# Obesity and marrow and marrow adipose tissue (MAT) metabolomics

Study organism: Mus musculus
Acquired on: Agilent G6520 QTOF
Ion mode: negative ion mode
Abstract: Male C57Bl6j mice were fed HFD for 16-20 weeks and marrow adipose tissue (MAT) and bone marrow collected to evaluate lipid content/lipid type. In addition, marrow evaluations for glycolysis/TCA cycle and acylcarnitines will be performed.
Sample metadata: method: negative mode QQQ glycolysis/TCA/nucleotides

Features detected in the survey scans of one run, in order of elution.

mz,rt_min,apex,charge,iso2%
404.999,18.60,7.8e2,-,-
673.354,18.62,1.3e3,-,-
390.131,18.62,1.1e3,-,-
601.327,18.62,8.1e2,-,-
253.019,18.63,1.4e3,-,-
544.305,18.63,9.5e2,-,-
565.280,18.63,9.5e2,-,-
621.335,18.63,8.3e2,-,-
477.275,18.65,1.3e3,-,-
474.261,18.65,1.3e3,-,-
233.062,18.65,8.8e2,-,-
317.098,18.67,1.5e3,-,-
527.284,18.67,1.3e3,-,-
500.267,18.67,1.0e3,-,-
174.853,18.67,8.4e2,-,-
460.241,18.68,1.3e3,-,-
293.895,18.68,1.1e3,-,-
335.806,18.68,8.9e2,-,-
173.078,18.68,7.8e2,-,-
636.361,18.70,9.3e2,-,-
607.365,18.70,8.7e2,-,-
516.283,18.72,1.3e3,-,-
360.146,18.72,9.5e2,-,-
270.933,18.73,1.5e3,-,-
519.284,18.73,9.6e2,-,-
421.230,18.73,7.8e2,-,-
591.327,18.73,7.7e2,-,-
365.893,18.75,1.2e3,-,-
156.949,18.75,9.6e2,-,-
260.921,18.75,9.0e2,-,-
528.291,18.75,8.9e2,-,-
280.987,18.75,8.3e2,-,-
431.281,18.75,7.8e2,-,-
546.320,18.77,1.3e3,-,-
459.312,18.77,1.2e3,-,-
341.036,18.77,1.2e3,-,-
419.216,18.78,1.5e3,-,-
338.973,18.78,1.1e3,-,-
293.896,18.78,1.1e3,-,-
288.071,18.78,1.1e3,-,-
